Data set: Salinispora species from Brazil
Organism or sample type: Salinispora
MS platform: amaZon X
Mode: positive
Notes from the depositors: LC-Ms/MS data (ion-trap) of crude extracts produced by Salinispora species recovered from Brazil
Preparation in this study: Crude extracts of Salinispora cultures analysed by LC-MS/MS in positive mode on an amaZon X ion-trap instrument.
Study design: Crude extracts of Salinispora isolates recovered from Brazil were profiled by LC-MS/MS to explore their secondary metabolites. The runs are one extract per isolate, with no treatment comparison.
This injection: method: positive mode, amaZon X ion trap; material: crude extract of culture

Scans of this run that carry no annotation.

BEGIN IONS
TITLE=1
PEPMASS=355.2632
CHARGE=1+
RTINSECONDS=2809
219.0859 100
337.3135 83
END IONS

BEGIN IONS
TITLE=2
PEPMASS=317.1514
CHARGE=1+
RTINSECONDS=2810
256.1793 100
END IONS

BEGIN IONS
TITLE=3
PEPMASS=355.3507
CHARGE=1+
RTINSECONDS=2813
271.2129 100
215.1794 71
270.8979 61
213.1480 60
290.2735 37
338.2729 35
237.2409 34
337.2410 26
218.8977 21
295.3645 18
END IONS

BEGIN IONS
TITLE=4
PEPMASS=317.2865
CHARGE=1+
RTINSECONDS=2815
273.1212 100
270.2860 97
217.1171 61
301.2421 29
END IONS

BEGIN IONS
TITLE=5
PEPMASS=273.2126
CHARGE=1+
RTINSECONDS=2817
255.1168 100
END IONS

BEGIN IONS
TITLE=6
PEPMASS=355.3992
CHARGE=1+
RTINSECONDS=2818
225.0232 100
236.9918 90
254.2419 50
310.2422 36
337.2726 21
319.2344 18
287.2395 9
296.1153 9
242.8968 8
218.1452 7
END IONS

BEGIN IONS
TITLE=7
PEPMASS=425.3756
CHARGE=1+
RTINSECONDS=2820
313.1233 100
365.1638 82
407.2332 11
366.1879 10
314.1047 9
239.1446 7
309.1248 7
281.0892 7
356.9987 6
288.9922 5
END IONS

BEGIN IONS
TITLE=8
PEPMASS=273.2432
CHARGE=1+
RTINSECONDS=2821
236.0513 100
END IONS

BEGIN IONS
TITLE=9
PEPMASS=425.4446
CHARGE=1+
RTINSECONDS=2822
313.1544 100
365.1133 50
407.2833 20
380.1808 10
366.2323 9
238.9395 9
314.1583 8
281.1389 8
367.1169 8
364.1495 7
END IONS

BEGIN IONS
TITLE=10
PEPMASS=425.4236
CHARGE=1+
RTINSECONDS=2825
313.1164 100
365.1718 85
366.2122 17
281.1288 15
314.1041 13
327.0564 9
406.2883 7
END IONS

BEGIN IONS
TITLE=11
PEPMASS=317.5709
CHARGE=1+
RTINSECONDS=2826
210.9916 100
255.1162 56
260.9261 19
END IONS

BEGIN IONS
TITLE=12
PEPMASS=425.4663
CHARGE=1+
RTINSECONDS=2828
365.1569 100
313.1286 83
366.1929 22
281.1088 20
407.2862 18
364.2106 8
314.0953 7
254.9918 7
277.2419 7
282.1322 7
END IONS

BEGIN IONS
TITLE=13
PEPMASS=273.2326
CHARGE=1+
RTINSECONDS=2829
254.1170 100
END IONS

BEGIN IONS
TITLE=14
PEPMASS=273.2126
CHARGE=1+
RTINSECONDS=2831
254.2106 100
END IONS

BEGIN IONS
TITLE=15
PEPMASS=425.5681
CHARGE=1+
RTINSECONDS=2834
365.1465 100
313.2331 16
366.1653 12
357.1951 11
207.0644 10
281.1076 10
365.2844 6
END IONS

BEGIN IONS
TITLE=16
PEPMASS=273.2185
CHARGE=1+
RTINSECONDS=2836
253.9608 100
END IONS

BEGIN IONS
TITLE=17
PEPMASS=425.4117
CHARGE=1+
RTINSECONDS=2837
365.1746 100
366.1424 18
281.1367 13
408.3274 8
313.1193 8
407.2518 8
309.1096 6
239.0739 5
END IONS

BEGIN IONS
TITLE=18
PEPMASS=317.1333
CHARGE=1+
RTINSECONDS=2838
288.0546 100
END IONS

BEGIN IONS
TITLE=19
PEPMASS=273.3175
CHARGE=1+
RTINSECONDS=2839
255.1797 100
END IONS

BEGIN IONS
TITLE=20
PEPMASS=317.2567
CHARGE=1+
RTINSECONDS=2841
217.0232 100
261.3040 11
END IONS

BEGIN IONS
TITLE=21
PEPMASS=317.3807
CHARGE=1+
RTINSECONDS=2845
258.1793 100
201.0229 91
END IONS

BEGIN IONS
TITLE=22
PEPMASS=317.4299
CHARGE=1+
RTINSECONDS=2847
300.1169 100
273.1791 82
256.1479 17
END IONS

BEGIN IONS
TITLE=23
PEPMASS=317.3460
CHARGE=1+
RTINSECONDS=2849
240.8982 100
258.9917 93
END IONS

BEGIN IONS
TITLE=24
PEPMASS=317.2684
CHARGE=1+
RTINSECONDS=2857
299.2044 100
271.1166 31
END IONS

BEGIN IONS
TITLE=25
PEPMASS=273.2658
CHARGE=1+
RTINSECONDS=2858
254.1479 100
END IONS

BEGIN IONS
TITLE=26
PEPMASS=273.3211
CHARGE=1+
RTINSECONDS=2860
256.4260 100
END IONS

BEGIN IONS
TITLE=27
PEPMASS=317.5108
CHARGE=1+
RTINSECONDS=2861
271.1466 100
255.1484 49
273.1163 25
END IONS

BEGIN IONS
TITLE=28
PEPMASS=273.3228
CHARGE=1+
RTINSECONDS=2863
254.1725 100
END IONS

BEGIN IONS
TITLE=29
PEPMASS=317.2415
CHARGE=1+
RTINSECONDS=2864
281.1155 100
233.1166 99
248.0857 59
261.1149 57
272.1481 47
END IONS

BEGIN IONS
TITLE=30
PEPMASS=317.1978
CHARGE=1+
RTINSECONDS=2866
274.2126 100
258.8674 75
261.1170 64
271.1473 57
270.2098 38
END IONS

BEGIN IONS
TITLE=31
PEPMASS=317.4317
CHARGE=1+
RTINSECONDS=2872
299.9917 100
247.0210 31
END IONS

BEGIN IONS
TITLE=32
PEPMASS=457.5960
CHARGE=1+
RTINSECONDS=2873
261.1062 100
313.1212 17
437.3108 17
369.2660 12
262.0918 10
411.2992 8
314.0780 5
END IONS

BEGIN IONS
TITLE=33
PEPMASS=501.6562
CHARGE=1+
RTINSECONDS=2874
305.1408 100
306.1016 12
485.3344 9
455.3645 7
443.2477 4
END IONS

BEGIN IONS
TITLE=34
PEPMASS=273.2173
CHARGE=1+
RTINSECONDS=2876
254.1159 100
239.9582 63
END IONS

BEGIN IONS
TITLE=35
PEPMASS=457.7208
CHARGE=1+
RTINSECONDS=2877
261.0769 100
313.1918 23
411.2803 12
369.2062 10
262.0797 7
437.2323 7
412.1774 7
261.2758 5
441.2610 4
447.7422 4
END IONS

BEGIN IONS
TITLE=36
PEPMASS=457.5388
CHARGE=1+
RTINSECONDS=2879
261.0954 100
262.0814 11
369.2206 10
313.0970 9
437.3011 8
437.7422 4
END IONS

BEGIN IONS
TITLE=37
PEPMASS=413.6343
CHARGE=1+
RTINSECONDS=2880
217.0394 100
363.1483 15
345.0233 14
269.1174 11
END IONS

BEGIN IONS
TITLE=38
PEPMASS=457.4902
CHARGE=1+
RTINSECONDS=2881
261.0581 100
262.0553 19
313.1733 18
448.7419 10
275.1352 9
437.2754 8
439.3349 8
441.3144 7
436.1797 7
345.1172 5
END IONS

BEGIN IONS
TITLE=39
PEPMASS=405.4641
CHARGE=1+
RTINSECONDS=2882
293.1382 100
335.1706 87
321.1773 21
277.1144 21
359.1750 19
294.1961 14
402.2240 13
312.2106 8
369.3049 8
335.3526 7
END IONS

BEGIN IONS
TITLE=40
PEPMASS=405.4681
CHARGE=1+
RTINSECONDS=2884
335.1760 100
293.1368 70
321.1658 31
294.0855 31
235.2105 14
END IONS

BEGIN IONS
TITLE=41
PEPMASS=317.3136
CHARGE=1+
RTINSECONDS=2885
248.8976 100
END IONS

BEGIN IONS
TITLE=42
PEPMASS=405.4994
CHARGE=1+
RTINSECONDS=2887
335.1812 100
293.0934 81
336.2367 14
277.1793 10
321.2122 9
368.1791 6
END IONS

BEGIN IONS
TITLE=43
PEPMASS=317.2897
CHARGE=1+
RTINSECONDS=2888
274.0856 100
270.9602 70
END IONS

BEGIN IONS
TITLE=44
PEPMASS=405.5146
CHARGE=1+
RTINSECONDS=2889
335.1660 100
321.1348 46
293.1282 26
295.0233 14
293.7733 14
268.1796 9
321.3499 7
END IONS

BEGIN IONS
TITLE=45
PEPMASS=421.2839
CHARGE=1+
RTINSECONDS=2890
321.1254 100
250.1452 19
251.0590 18
351.0553 17
263.1826 14
337.0867 12
220.9814 11
225.1794 9
322.1788 8
239.1050 7
END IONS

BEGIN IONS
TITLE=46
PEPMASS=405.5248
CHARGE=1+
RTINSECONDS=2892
293.1503 100
335.2263 46
321.1830 12
248.1797 11
322.1484 6
336.1173 6
END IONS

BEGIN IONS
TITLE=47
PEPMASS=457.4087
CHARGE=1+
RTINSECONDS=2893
261.0761 100
313.1350 27
369.2552 14
288.0363 8
411.3641 8
436.8045 6
261.9181 5
END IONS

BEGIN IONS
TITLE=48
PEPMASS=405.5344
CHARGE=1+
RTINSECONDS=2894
335.1961 100
293.1533 89
321.1986 42
294.1560 20
295.1702 16
276.9867 12
220.9605 11
387.1802 10
359.1481 9
336.1731 8
END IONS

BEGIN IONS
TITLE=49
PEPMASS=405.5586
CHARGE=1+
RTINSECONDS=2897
335.1810 100
293.1886 76
321.2335 15
277.1500 8
336.2426 8
END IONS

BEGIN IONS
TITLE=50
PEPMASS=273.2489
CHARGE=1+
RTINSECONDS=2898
236.2733 100
END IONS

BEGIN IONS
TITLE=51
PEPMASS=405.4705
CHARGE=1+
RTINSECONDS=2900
293.1097 100
335.2772 70
321.1982 22
336.1811 22
277.0811 22
359.2098 9
END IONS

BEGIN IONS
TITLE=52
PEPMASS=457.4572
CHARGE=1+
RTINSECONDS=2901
261.0908 100
313.0935 14
369.1756 11
411.2674 6
314.1590 6
230.9609 6
288.1537 6
369.4035 5
END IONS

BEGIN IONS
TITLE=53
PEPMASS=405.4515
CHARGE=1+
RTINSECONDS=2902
293.1091 100
335.2441 51
336.1285 30
334.1174 14
322.1425 10
278.1791 10
294.9351 10
336.9917 8
321.3077 8
END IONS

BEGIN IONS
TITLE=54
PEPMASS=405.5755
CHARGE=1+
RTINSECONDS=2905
335.2494 100
293.1876 88
277.1007 46
321.1597 40
387.3204 18
287.1789 11
235.0459 10
258.9297 10
336.1481 4
END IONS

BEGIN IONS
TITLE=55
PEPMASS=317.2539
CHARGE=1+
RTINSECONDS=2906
282.2726 100
END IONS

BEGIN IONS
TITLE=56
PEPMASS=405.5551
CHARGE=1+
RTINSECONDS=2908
335.1846 100
293.1501 51
321.2275 28
294.1482 15
336.1643 9
375.1200 8
359.0541 6
277.0858 5
END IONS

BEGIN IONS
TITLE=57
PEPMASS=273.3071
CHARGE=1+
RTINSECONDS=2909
254.1173 100
259.0535 54
215.1795 50
END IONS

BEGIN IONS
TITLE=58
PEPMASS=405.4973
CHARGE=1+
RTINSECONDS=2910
335.2618 100
293.1595 70
294.1299 31
225.1172 27
229.0862 25
321.0760 25
334.1799 19
267.0231 18
288.9609 16
END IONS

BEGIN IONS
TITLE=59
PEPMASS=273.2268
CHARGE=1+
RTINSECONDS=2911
230.1168 100
228.9611 36
254.4600 19
255.1154 16
END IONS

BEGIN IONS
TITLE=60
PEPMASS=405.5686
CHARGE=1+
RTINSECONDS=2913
293.1221 100
335.1948 61
321.1711 47
336.1725 27
277.1390 8
223.0663 7
363.1796 6
278.1797 5
294.1172 5
END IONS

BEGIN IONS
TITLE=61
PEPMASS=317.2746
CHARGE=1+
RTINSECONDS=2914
202.2099 100
255.3026 34
END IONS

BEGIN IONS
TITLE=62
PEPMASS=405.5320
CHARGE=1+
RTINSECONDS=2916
335.1448 100
293.1594 94
336.1790 39
321.1954 36
368.2734 32
295.1487 29
294.1171 19
245.2111 12
291.2732 12
387.2399 6
END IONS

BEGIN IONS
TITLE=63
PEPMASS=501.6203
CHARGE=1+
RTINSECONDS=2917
305.0830 100
441.3333 19
465.3129 17
497.8382 7
400.0611 7
455.1578 7
455.3698 7
412.3566 7
480.3202 6
271.0507 6
END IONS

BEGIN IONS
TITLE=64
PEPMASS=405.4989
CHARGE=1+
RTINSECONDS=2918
335.2125 100
293.1930 39
280.2426 19
359.1493 19
294.0352 18
277.1479 15
321.1868 15
294.2827 13
360.1796 12
336.2531 12
END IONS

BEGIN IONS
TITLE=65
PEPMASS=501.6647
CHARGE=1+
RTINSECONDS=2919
305.1041 100
455.3408 40
465.3361 26
457.3165 19
441.2821 18
399.2023 17
497.4022 16
374.2109 13
497.7446 12
359.2250 11
END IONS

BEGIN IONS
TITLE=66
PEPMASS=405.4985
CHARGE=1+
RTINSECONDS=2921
335.1742 100
293.1194 81
336.2491 24
277.0319 23
294.0844 10
377.3671 10
336.4106 9
235.1128 7
295.1172 7
347.2731 6
END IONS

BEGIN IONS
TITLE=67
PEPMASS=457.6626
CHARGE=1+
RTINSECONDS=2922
261.1113 100
453.3022 71
313.1169 59
454.2730 38
369.2286 17
411.3038 16
262.1383 15
371.1667 12
315.1574 11
316.1805 10
END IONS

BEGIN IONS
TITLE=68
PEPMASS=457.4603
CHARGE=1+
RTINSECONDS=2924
261.0896 100
313.1064 39
346.2740 19
369.2048 16
440.3986 14
454.1489 10
275.0232 10
419.3357 8
353.2108 8
317.0541 6
END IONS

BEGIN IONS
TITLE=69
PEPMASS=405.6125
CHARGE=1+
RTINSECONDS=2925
293.1273 100
335.1920 99
336.2217 70
294.1796 26
321.1794 26
387.2055 15
277.2121 14
348.0859 12
359.0868 10
295.1480 4
END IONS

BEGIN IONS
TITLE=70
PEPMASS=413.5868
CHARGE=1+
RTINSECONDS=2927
217.0633 100
218.0838 30
298.3359 19
395.3246 15
409.4057 13
369.2735 12
329.2107 12
393.4301 12
410.3987 8
230.8037 7
END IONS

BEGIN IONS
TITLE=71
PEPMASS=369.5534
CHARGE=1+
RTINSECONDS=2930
331.1796 100
245.1481 85
300.1788 72
263.2726 48
342.1158 41
324.3662 18
END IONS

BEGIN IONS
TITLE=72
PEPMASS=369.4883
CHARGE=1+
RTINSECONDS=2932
299.2728 100
263.3041 53
239.1471 48
264.1796 33
283.1454 23
END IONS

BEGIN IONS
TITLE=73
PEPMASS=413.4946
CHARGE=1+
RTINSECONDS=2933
217.0395 100
367.3045 71
395.2111 48
299.3668 45
312.0229 13
313.1775 8
END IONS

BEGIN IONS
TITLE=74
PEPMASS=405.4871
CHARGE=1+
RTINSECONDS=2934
335.2105 100
359.2107 32
294.2417 18
278.1785 14
293.2657 6
287.1799 4
257.1159 4
261.0830 4
END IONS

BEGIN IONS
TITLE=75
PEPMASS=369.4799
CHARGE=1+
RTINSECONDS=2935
351.2422 100
263.0747 94
245.1171 79
324.2835 29
END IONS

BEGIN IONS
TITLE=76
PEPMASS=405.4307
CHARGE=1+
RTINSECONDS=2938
335.1638 100
293.1353 89
321.1951 22
387.2427 16
341.0857 14
337.1171 10
336.2699 8
289.1160 7
294.1187 6
END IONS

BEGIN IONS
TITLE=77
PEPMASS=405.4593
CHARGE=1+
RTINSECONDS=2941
335.1684 100
293.1956 57
280.1170 50
321.1364 33
361.2423 27
236.9297 18
360.1165 17
336.2232 17
265.2107 13
349.2734 10
END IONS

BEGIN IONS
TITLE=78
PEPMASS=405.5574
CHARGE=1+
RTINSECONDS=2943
293.1278 100
335.2592 66
277.1046 63
276.1796 41
321.1740 40
336.1728 28
349.2423 22
324.0856 21
336.9297 15
336.3668 13
END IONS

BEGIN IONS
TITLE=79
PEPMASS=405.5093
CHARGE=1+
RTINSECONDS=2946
293.1218 100
335.1932 37
296.1490 19
360.3311 13
229.0544 13
387.4586 12
321.1146 11
336.2735 8
294.1611 5
END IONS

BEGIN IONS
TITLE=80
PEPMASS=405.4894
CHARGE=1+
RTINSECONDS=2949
293.1758 100
360.3231 92
335.1970 90
321.2379 44
285.2416 17
294.0482 13
346.0855 10
336.1898 9
277.2096 8
278.1791 7
END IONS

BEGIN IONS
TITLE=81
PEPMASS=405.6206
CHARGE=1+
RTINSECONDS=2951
335.1796 100
293.1708 97
360.3071 60
336.2656 28
277.1404 26
321.2525 19
341.3021 12
320.1793 10
294.2332 10
387.1138 7
END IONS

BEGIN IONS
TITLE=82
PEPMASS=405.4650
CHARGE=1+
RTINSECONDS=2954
335.2373 100
293.1853 97
360.3287 36
300.1483 32
336.2054 31
321.2350 17
249.0860 10
306.2418 10
221.0233 8
295.2105 7
END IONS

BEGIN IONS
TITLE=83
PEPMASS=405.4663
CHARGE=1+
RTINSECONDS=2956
335.2007 100
293.0890 48
360.2989 37
336.2731 18
321.1662 18
359.1483 7
277.1476 7
364.2728 7
387.1477 6
304.0857 5
END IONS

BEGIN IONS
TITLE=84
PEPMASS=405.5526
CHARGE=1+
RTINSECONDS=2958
335.1949 100
360.3363 47
293.1096 35
321.2216 17
388.2738 8
335.3467 8
349.1482 7
336.0956 7
294.2734 6
277.1174 6
END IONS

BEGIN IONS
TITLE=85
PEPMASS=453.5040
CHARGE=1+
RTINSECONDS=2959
313.1295 100
258.0568 19
314.1478 15
317.2090 8
385.2289 8
257.0453 7
202.0123 5
365.0862 4
END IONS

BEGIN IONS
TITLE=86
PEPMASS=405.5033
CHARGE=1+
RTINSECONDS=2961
335.1223 100
293.1915 80
360.2671 71
376.1796 22
294.1799 21
243.1171 17
277.2416 10
359.1798 8
387.1484 8
336.0536 4
END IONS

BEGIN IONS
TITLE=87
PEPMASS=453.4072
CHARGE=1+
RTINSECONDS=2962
313.1398 100
258.0794 24
257.0902 18
314.1553 15
256.0505 11
435.3245 10
200.9501 5
436.3716 5
386.2092 5
239.0859 5
END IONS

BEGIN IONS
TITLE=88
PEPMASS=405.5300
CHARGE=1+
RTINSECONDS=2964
293.1087 100
335.1806 79
360.3695 42
321.1765 41
277.1633 37
208.0544 17
251.0667 13
236.8669 10
336.2649 10
391.1175 10
END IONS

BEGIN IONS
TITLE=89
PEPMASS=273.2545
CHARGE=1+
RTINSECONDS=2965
256.2734 100
END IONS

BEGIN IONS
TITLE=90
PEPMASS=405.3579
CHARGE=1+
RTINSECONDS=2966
335.1863 100
293.1333 84
321.1483 20
336.2220 18
360.2365 18
277.2303 15
275.0618 12
369.1798 8
387.3046 7
378.2117 7
END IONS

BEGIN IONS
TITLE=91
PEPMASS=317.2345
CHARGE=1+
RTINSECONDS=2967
271.0233 100
256.2110 50
231.9911 20
END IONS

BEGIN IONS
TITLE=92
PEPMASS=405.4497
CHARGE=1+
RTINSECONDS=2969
335.2314 100
293.1429 95
277.1417 39
321.1461 31
387.2737 21
294.0553 17
360.2283 16
322.1370 16
368.2735 10
336.2218 9
END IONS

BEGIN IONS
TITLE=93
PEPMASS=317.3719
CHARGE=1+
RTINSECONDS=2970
274.2733 100
END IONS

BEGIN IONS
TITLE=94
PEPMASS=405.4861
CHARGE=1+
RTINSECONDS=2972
293.1694 100
335.1150 99
360.3231 44
321.1786 41
277.0332 19
359.1172 17
294.0594 14
300.3089 12
336.2177 12
336.4105 9
END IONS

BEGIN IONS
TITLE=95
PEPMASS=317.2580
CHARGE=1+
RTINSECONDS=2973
299.3034 100
217.0861 81
273.1169 60
274.0181 27
END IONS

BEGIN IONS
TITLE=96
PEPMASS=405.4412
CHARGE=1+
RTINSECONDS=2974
335.1728 100
293.1845 30
359.1698 20
225.0546 16
336.2602 15
277.1168 10
321.1789 9
335.9307 8
388.0552 6
294.2721 5
END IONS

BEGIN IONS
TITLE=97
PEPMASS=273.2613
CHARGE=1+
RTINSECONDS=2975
215.9916 100
254.2300 10
END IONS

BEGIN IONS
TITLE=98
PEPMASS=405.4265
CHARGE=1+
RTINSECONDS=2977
293.2020 100
335.1729 63
321.1986 60
277.1760 53
336.1795 44
359.2342 41
248.1195 33
261.8671 32
265.0546 31
360.3672 19
END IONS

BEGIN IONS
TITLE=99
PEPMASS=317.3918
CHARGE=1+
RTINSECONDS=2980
261.0545 100
END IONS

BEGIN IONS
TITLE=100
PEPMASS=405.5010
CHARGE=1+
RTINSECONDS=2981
293.1375 100
335.1653 81
336.2585 37
360.2649 15
249.0859 13
321.1476 12
277.0546 10
223.0233 10
335.3830 8
300.3044 7
END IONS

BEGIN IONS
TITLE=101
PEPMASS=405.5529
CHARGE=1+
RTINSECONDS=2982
293.1386 100
335.2881 65
225.0232 26
317.1172 20
321.1693 15
336.1167 9
363.1172 9
END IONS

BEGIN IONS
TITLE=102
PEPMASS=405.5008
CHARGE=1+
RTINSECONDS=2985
335.1993 100
293.1627 39
294.1529 24
321.0602 21
321.3386 15
336.1516 7
337.9924 7
END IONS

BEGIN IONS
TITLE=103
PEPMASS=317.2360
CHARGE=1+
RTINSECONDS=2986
216.0858 100
298.2736 20
END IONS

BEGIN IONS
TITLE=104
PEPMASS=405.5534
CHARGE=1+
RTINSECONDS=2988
293.1216 100
335.2924 92
321.1792 61
360.2248 21
358.9608 19
319.1491 18
387.2116 14
305.1787 8
358.3674 8
333.1802 5
END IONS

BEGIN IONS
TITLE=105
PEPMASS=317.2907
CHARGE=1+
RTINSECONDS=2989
261.0654 100
END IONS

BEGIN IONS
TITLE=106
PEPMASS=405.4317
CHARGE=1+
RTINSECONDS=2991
335.2190 100
293.1348 59
321.1859 24
235.0473 24
294.1423 22
360.3153 20
346.2733 12
316.9914 9
336.1946 8
261.0551 7
END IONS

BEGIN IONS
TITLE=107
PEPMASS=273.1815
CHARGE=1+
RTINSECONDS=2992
254.1263 100
END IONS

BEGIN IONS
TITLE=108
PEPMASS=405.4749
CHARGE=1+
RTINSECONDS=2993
293.0453 100
335.2253 58
294.1170 43
359.1943 37
277.2151 35
360.3003 28
295.1786 15
389.1179 6
359.3533 5
END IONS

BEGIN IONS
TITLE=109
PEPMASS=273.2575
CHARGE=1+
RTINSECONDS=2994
254.1167 100
END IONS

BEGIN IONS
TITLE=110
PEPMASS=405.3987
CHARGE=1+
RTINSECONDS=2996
335.1711 100
293.1205 52
321.1684 35
295.2733 12
391.1492 8
313.0858 7
360.3441 7
337.1542 7
336.3047 5
END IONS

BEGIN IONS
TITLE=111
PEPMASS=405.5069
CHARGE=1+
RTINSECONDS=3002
293.1411 100
335.2129 78
321.2044 69
336.2036 25
322.2419 22
271.1483 12
362.2109 11
277.1063 11
258.9915 9
360.3192 7
END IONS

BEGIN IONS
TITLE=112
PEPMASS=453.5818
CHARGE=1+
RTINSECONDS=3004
313.1345 100
436.3573 16
314.1301 13
417.2575 7
277.0546 5
385.2554 5
419.2425 5
242.3041 5
373.0227 4
END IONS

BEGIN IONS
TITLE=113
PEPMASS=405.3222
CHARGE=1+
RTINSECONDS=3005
335.2011 100
293.1701 38
359.1797 18
336.2581 17
332.3046 16
235.0860 13
295.2103 11
274.0541 7
321.1783 6
360.0861 5
END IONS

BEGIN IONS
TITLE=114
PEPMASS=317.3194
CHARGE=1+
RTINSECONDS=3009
261.0861 100
END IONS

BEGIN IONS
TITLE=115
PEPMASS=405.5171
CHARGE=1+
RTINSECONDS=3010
335.2162 100
293.1376 71
321.2020 17
325.1147 13
360.3906 12
317.1189 8
250.0547 8
336.2994 6
359.0856 5
249.0249 4
END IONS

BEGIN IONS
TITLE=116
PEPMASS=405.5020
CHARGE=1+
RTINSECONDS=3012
335.1749 100
293.0637 48
360.3481 42
321.2192 29
387.3045 20
293.2375 17
296.1486 16
359.0854 16
294.1479 12
336.2038 11
END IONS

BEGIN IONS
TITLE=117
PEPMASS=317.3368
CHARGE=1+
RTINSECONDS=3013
288.9801 100
END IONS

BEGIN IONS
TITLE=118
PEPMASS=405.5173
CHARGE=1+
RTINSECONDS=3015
293.1335 100
335.2060 49
321.1805 28
221.0859 16
360.2732 11
251.0852 10
295.1483 8
320.1161 6
336.2426 5
END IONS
